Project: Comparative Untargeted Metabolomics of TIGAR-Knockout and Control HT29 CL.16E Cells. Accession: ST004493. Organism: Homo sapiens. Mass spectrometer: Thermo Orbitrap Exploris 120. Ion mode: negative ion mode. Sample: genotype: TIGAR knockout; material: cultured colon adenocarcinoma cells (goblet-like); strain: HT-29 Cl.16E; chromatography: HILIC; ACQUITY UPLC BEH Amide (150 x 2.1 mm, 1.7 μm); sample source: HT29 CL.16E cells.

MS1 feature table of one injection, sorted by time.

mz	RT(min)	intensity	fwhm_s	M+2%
752.5015	3.04	6.8e5	3	29
129.0194	3.05	6.1e5	14	-
738.4848	3.06	3.7e6	3	29
215.0142	3.06	3.0e6	13	-
740.5002	3.06	1.6e6	4	32
177.0404	3.08	1.3e6	11	-
100.0040	3.08	1.2e6	11	-
712.4690	3.09	6.8e5	2	32
160.9114	3.10	1.2e6	4	-
158.9118	3.10	1.3e6	4	-
178.8430	3.10	5.6e5	5	-
225.0517	3.12	5.5e5	4	-
288.0474	3.12	2.5e6	3	-
409.0739	3.12	1.8e6	2	38
553.3066	3.12	7.4e5	3	-
445.0507	3.13	1.0e6	2	64
232.9247	3.13	8.2e5	32	-
176.8433	3.13	6.6e5	4	-
208.9346	3.13	5.3e5	22	-
696.6639	3.13	5.6e5	11	-
123.9021	3.14	1.2e6	6	-
556.3063	3.15	9.8e5	3	-
167.8366	3.15	7.6e5	2	-
130.9312	3.15	5.4e5	6	-
329.1906	3.15	1.6e6	2	-
226.0277	3.16	3.9e6	4	37
412.0736	3.16	7.3e5	2	-
125.9003	3.16	4.9e5	6	-
835.3432	3.16	4.8e5	14	-
240.0433	3.20	1.1e6	4	-
552.2731	3.21	3.2e6	2	-
584.3126	3.21	1.8e6	5	29
554.2893	3.21	1.1e6	2	-
710.4169	3.21	4.9e5	3	30
288.0296	3.21	5.7e5	2	-
528.2732	3.22	4.5e6	2	3
307.1122	3.22	7.5e5	2	-
530.2893	3.22	5.5e5	2	-
115.0097	3.22	4.9e5	2	-
224.0677	3.22	4.6e6	2	-
287.0634	3.22	2.7e6	2	-
180.0778	3.22	8.7e5	2	-
684.4012	3.22	8.3e5	3	31
323.0401	3.22	5.6e5	2	-
506.2887	3.22	3.4e6	2	4
384.9710	3.23	3.0e6	39	-
526.2575	3.23	4.2e6	2	3
87.0087	3.23	9.4e5	4	-
255.2330	3.24	9.9e5	25	-
558.2969	3.24	7.4e5	4	-
436.2830	3.25	1.5e6	6	-
504.2730	3.25	7.7e5	2	-
236.0929	3.25	4.9e5	2	-
556.2813	3.26	1.8e6	4	35
168.9893	3.27	2.0e6	31	-
478.2574	3.27	2.4e6	2	4
909.5497	3.27	5.6e5	2	-
885.5498	3.28	1.1e6	2	-
241.1194	3.28	4.8e5	14	-
883.5341	3.28	6.8e5	2	-
887.5651	3.28	5.8e5	2	18
881.5184	3.28	5.7e5	2	-
857.5184	3.29	5.1e5	2	-
584.3125	3.30	2.6e6	2	33
861.5498	3.30	1.1e6	2	-
80.9652	3.30	6.4e5	5	-
530.2654	3.30	4.7e5	3	35
863.5653	3.30	1.9e6	2	13
115.0097	3.30	4.8e5	2	-
202.1085	3.31	5.4e5	2	-
167.8367	3.31	4.8e5	4	-
835.5342	3.31	2.8e6	2	14
833.5185	3.31	9.3e5	2	-
558.2969	3.31	8.0e5	2	31
786.5290	3.31	6.2e5	3	-
788.5450	3.32	9.0e5	3	12
807.5030	3.33	1.1e6	2	15
760.5136	3.33	1.0e6	3	12
556.2813	3.33	2.1e6	2	27
530.2655	3.36	4.7e5	2	32
737.5372	3.36	2.1e6	2	31
735.5213	3.36	6.9e5	2	27
225.0517	3.37	1.4e6	2	-
298.0504	3.37	5.6e5	2	-
284.0347	3.38	2.9e6	2	5
320.0114	3.38	6.2e5	2	-
464.3143	3.40	1.2e6	2	-
689.9960	3.40	8.9e5	2	44
687.9991	3.40	6.6e5	2	-
192.0666	3.41	1.0e6	2	-
74.0247	3.41	5.3e5	2	-
462.2988	3.41	5.2e5	2	-
524.2782	3.42	9.1e5	2	-
224.0677	3.43	1.9e6	2	-
283.0507	3.43	1.4e6	2	-
500.2783	3.43	1.4e6	2	-
436.2830	3.44	3.0e6	2	-
478.2937	3.44	1.3e6	2	-
354.2028	3.44	6.1e5	2	-
98.0247	3.44	2.1e6	3	-
498.2625	3.44	1.1e6	2	-
285.1262	3.45	3.2e6	3	-
128.0353	3.47	2.8e6	17	-
558.3333	3.47	1.8e6	4	32
556.3176	3.48	3.7e6	4	31
450.2623	3.48	8.5e5	2	-
480.3094	3.48	8.0e5	3	-
178.0509	3.48	5.5e5	2	-
478.2938	3.49	1.7e6	2	-
498.2625	3.49	6.7e5	2	-
485.0917	3.50	2.5e6	2	-
475.2862	3.50	4.9e5	2	77
486.0759	3.51	8.6e5	2	-
452.2780	3.51	7.2e5	2	-
128.0353	3.52	3.2e6	2	-
528.2862	3.52	1.3e6	6	30
190.0543	3.54	8.2e5	2	-
305.0384	3.54	6.4e5	2	-
243.0445	3.54	4.8e5	3	-
273.1279	3.55	3.7e6	2	5
516.3226	3.55	1.0e6	4	40
176.0387	3.55	7.3e5	2	-
160.0074	3.57	1.1e6	4	-
777.4494	3.57	5.5e5	2	-
502.2704	3.58	4.9e5	4	-
208.0649	3.58	1.8e6	2	-
751.4338	3.59	1.0e6	2	-
275.1038	3.59	1.8e6	2	-
248.0347	3.60	7.6e5	3	-
198.0327	3.61	5.1e5	11	-
675.3727	3.62	2.5e6	3	28
515.1024	3.62	8.2e5	1	-
331.0606	3.62	5.5e5	1	-
516.0842	3.62	5.0e5	2	-
201.0880	3.62	6.0e6	1	-
115.0037	3.62	5.5e6	1	-
524.2993	3.62	4.8e6	2	-
599.3209	3.62	4.6e6	2	-
195.0333	3.62	3.7e6	2	-
522.2837	3.62	3.6e6	2	-
290.0275	3.62	3.3e6	1	-
526.1653	3.62	3.0e6	2	-
569.2732	3.62	2.4e6	2	-
117.0194	3.62	2.1e6	11	-
86.0246	3.62	2.0e6	1	-
494.2523	3.62	1.4e6	2	-
139.0513	3.62	1.3e6	1	-
114.0197	3.62	1.3e6	2	-
97.0405	3.62	8.9e5	1	-
169.0255	3.62	7.6e5	2	-
155.0462	3.62	7.4e5	1	-
145.0143	3.62	6.3e5	2	-
183.0411	3.62	6.2e5	3	-
167.8367	3.62	6.1e5	1	-
700.3962	3.62	5.3e5	1	-
226.0833	3.63	5.7e6	2	-
243.0445	3.63	5.5e6	2	-
105.9968	3.63	5.4e6	1	-
180.0778	3.63	5.2e6	1	-
125.0357	3.63	5.0e6	2	-
149.0357	3.63	5.0e6	2	-
288.0296	3.63	4.5e6	1	-
488.0913	3.63	4.3e6	2	-
275.0344	3.63	4.3e6	2	-
113.0357	3.63	4.2e6	1	-
491.0911	3.63	4.1e6	1	-
227.1037	3.63	4.1e6	2	-
342.0161	3.63	3.9e6	1	-
460.0963	3.63	3.8e6	1	-
254.0241	3.63	3.4e6	1	-
100.0040	3.63	3.4e6	2	-
312.1566	3.63	3.1e6	2	-
289.1016	3.63	3.0e6	2	-
485.0916	3.63	2.9e6	1	-
242.1035	3.63	2.8e6	2	-
457.0966	3.63	2.5e6	2	-
146.0459	3.63	2.3e6	1	-
185.0568	3.63	2.2e6	1	-
229.0830	3.63	2.2e6	1	-
74.0247	3.63	2.1e6	1	-
571.2890	3.63	2.1e6	2	-
287.0456	3.63	2.1e6	1	-
181.0618	3.63	2.1e6	1	-
155.0284	3.63	2.1e6	2	-
298.1409	3.63	2.0e6	1	-
531.0972	3.63	2.0e6	1	-
341.0322	3.63	2.0e6	1	-
190.0721	3.63	2.0e6	1	-
229.1346	3.63	1.9e6	2	-
178.0622	3.63	1.7e6	1	-
292.0165	3.63	1.7e6	1	-
239.0344	3.63	1.6e6	1	-
194.0459	3.63	1.6e6	2	-
333.0915	3.63	1.5e6	1	-
134.0472	3.63	1.4e6	4	-
167.0462	3.63	1.4e6	1	-
243.0986	3.63	1.4e6	1	-
530.1131	3.63	1.4e6	1	-
137.0720	3.63	1.3e6	2	-
259.0760	3.63	1.3e6	2	-
293.0005	3.63	1.2e6	1	-
166.0622	3.63	1.2e6	2	-
458.0807	3.63	1.1e6	1	-
151.0513	3.63	1.0e6	2	-
333.0763	3.63	9.6e5	2	-
273.0187	3.63	9.2e5	2	-
235.0394	3.63	9.2e5	2	-
496.2680	3.63	9.1e5	2	-
251.0343	3.63	9.1e5	2	-
386.0772	3.63	9.0e5	1	-
143.0463	3.63	8.7e5	1	-
338.9956	3.63	8.6e5	1	-
273.1244	3.63	7.9e5	2	-
348.1326	3.63	7.6e5	1	-
127.0513	3.63	7.6e5	2	-
189.0339	3.63	7.5e5	1	-
483.0762	3.63	7.3e5	2	-
544.3061	3.63	7.3e5	1	-
206.0570	3.63	7.2e5	1	-
171.0411	3.63	6.9e5	1	-
186.0771	3.63	6.7e5	1	-
83.0138	3.63	6.1e5	2	-
145.0619	3.63	6.1e5	20	-
178.0510	3.63	6.1e5	2	-
192.0083	3.63	5.9e5	2	-
294.0322	3.63	5.7e5	2	-
215.1037	3.63	5.5e5	1	-
294.0402	3.63	4.9e5	2	-
110.0360	3.63	4.6e5	3	-
243.0622	3.63	5.6e6	1	-
341.0112	3.63	5.3e6	2	-
272.1252	3.63	5.3e6	1	-
338.0123	3.63	5.2e6	2	-
86.0247	3.63	4.9e6	1	-
329.0927	3.63	4.5e6	1	-
80.9651	3.63	4.3e6	2	-
334.0352	3.63	4.2e6	1	-
99.0087	3.63	4.1e6	2	-
338.1723	3.63	4.1e6	2	-
309.0431	3.63	3.9e6	1	-
392.0401	3.63	3.7e6	1	-
191.0197	3.63	3.6e6	1	-
111.0200	3.63	3.4e6	2	-
193.0354	3.63	3.3e6	6	-
219.1005	3.63	3.1e6	2	-
160.0615	3.63	3.1e6	2	-
183.0775	3.63	3.0e6	2	-
195.0411	3.63	2.6e6	1	-
155.0098	3.63	2.5e6	1	-
186.1136	3.63	2.2e6	2	-
240.0626	3.63	2.0e6	2	-
482.0920	3.63	1.9e6	1	-
85.0295	3.63	1.9e6	1	-
186.0455	3.63	1.9e6	2	-
461.0803	3.63	1.8e6	3	-
115.0097	3.63	1.8e6	1	-
273.0300	3.63	1.8e6	2	-
328.0245	3.63	1.8e6	2	-
116.0353	3.63	1.7e6	2	-
137.0356	3.63	1.6e6	1	-
209.0567	3.63	1.6e6	2	-
137.9867	3.63	1.3e6	2	-
328.1514	3.63	1.3e6	1	-
112.9856	3.63	1.3e6	15	-
290.0452	3.63	1.2e6	1	-
170.0458	3.63	1.2e6	1	-
353.0225	3.63	1.1e6	1	-
344.0130	3.63	1.1e6	1	-
216.9812	3.63	1.1e6	1	-
310.0272	3.63	1.1e6	1	-
85.0407	3.63	1.1e6	2	-
155.0826	3.63	1.1e6	1	-
130.0146	3.63	1.1e6	1	-
199.0725	3.63	1.1e6	2	-
533.0652	3.63	1.0e6	2	-
222.0520	3.63	1.0e6	2	-
136.8917	3.63	9.4e5	4	-
232.1190	3.63	9.1e5	1	-
158.0459	3.63	8.9e5	2	-
503.1020	3.63	8.9e5	2	-
71.0502	3.63	8.8e5	1	-
270.0732	3.63	8.5e5	1	-
342.1664	3.63	8.3e5	2	-
197.0568	3.63	7.9e5	3	-
619.2891	3.63	6.9e5	2	-
284.1253	3.63	6.5e5	1	-
136.8630	3.63	6.3e5	2	-
316.1513	3.63	5.7e5	1	-
113.0244	3.63	5.6e5	2	-
134.8662	3.63	5.6e5	3	-
100.0227	3.63	5.3e5	1	-
152.0353	3.63	5.3e5	1	-
319.0353	3.63	5.2e5	2	-
100.0404	3.63	5.0e5	3	-
110.9758	3.63	5.8e6	2	-
304.0371	3.63	5.3e6	2	-
203.0866	3.63	5.1e6	2	-
95.9761	3.63	3.6e6	2	-
161.0091	3.63	3.2e6	2	-
129.0306	3.63	2.8e6	2	-
167.0132	3.63	2.4e6	2	-
316.1210	3.63	2.1e6	1	-
132.8679	3.63	1.9e6	2	-
103.0037	3.63	1.8e6	2	-
417.0386	3.63	1.7e6	1	-
165.0669	3.63	1.7e6	2	-
119.0350	3.63	1.7e6	2	-
275.0621	3.63	1.6e6	1	-
103.0401	3.63	1.6e6	1	-
130.0510	3.63	1.5e6	2	-
73.0295	3.63	1.5e6	4	-
229.0024	3.63	1.5e6	2	-
276.0619	3.63	1.3e6	2	-
331.0380	3.63	1.3e6	1	-
312.0297	3.63	1.1e6	2	-
134.8649	3.63	1.1e6	2	-
272.0541	3.63	1.1e6	1	-
147.0299	3.63	1.0e6	1	-
292.0053	3.63	9.7e5	2	-
351.1014	3.63	9.7e5	2	-
369.1772	3.63	9.5e5	1	-
132.0125	3.63	9.2e5	2	-
196.0251	3.63	8.8e5	2	-
240.0279	3.63	8.5e5	1	-
262.0504	3.63	8.0e5	1	-
207.0445	3.63	7.7e5	1	-
247.0394	3.63	7.5e5	2	-
126.0561	3.63	6.6e5	2	-
343.0070	3.63	6.6e5	1	-
321.0510	3.63	6.3e5	2	-
239.0595	3.63	4.7e5	2	-
212.0234	3.64	3.8e6	2	-
134.8947	3.64	3.2e6	8	-
685.2006	3.64	2.2e6	2	-
323.0192	3.64	2.2e6	2	-
394.0879	3.64	1.3e6	1	-
103.9989	3.64	1.0e6	2	-
428.0528	3.64	9.3e5	1	-
142.0510	3.64	8.5e5	5	-
152.0023	3.64	8.4e5	2	-
667.1899	3.64	6.3e5	2	-
195.0443	3.64	5.7e5	1	-
459.0587	3.64	4.2e6	2	-
427.0690	3.64	4.0e6	2	-
75.0087	3.64	3.8e6	2	-
460.0429	3.64	1.8e6	2	-
396.0808	3.64	9.4e5	1	-
210.9544	3.64	8.9e5	3	-
426.0372	3.64	8.2e5	1	-
118.9926	3.64	6.7e5	4	-
96.9601	3.64	6.2e5	3	-
240.0860	3.64	5.9e5	1	-
150.9802	3.65	1.4e6	2	-
300.0395	3.65	1.3e6	3	-
198.9918	3.65	1.2e6	3	-
162.9579	3.65	4.6e6	2	-
252.9211	3.65	3.7e6	1	-
119.0170	3.65	3.4e6	2	-
96.9696	3.65	3.0e6	2	-
90.0280	3.65	2.5e6	2	-
306.9990	3.65	2.3e6	1	-
344.9542	3.65	1.6e6	2	-
230.9731	3.65	1.3e6	1	-
315.0124	3.65	9.2e5	1	-
302.0551	3.65	7.3e5	2	-
381.0698	3.65	6.6e5	1	-
516.1306	3.65	5.5e5	1	-
255.2330	3.66	3.2e6	58	-
504.9657	3.66	1.9e6	1	-
412.0582	3.66	1.7e6	2	-
174.9777	3.66	1.6e6	2	-
72.9931	3.66	1.5e6	3	-
176.0564	3.66	1.5e6	2	-
164.9549	3.66	1.4e6	2	-
307.0243	3.66	1.3e6	1	-
440.0532	3.66	1.1e6	2	-
680.9509	3.66	5.9e5	1	-
520.9397	3.66	5.8e5	1	-
76.9700	3.66	5.1e6	7	-
486.0950	3.66	8.7e5	1	-
112.0153	3.67	9.5e5	3	-
325.0348	3.67	4.7e5	2	-
166.0226	3.67	1.6e6	1	-
102.0197	3.67	8.9e5	2	-
88.0404	3.68	5.4e6	1	-
332.0924	3.68	2.7e6	4	-
256.0398	3.68	1.6e6	1	-
513.0867	3.68	1.1e6	2	-
145.0255	3.68	1.3e6	2	-
243.0810	3.68	2.5e6	2	-
88.0040	3.68	1.6e6	2	-
283.0685	3.68	7.2e5	2	-
177.0405	3.69	5.8e6	1	-
118.0662	3.69	2.9e6	1	-
360.0850	3.69	2.6e6	3	-
200.0354	3.69	2.6e6	2	-
314.1359	3.69	2.0e6	2	-
258.1097	3.69	2.0e6	2	-
135.9452	3.69	1.8e6	11	-
287.0860	3.69	9.4e5	3	-
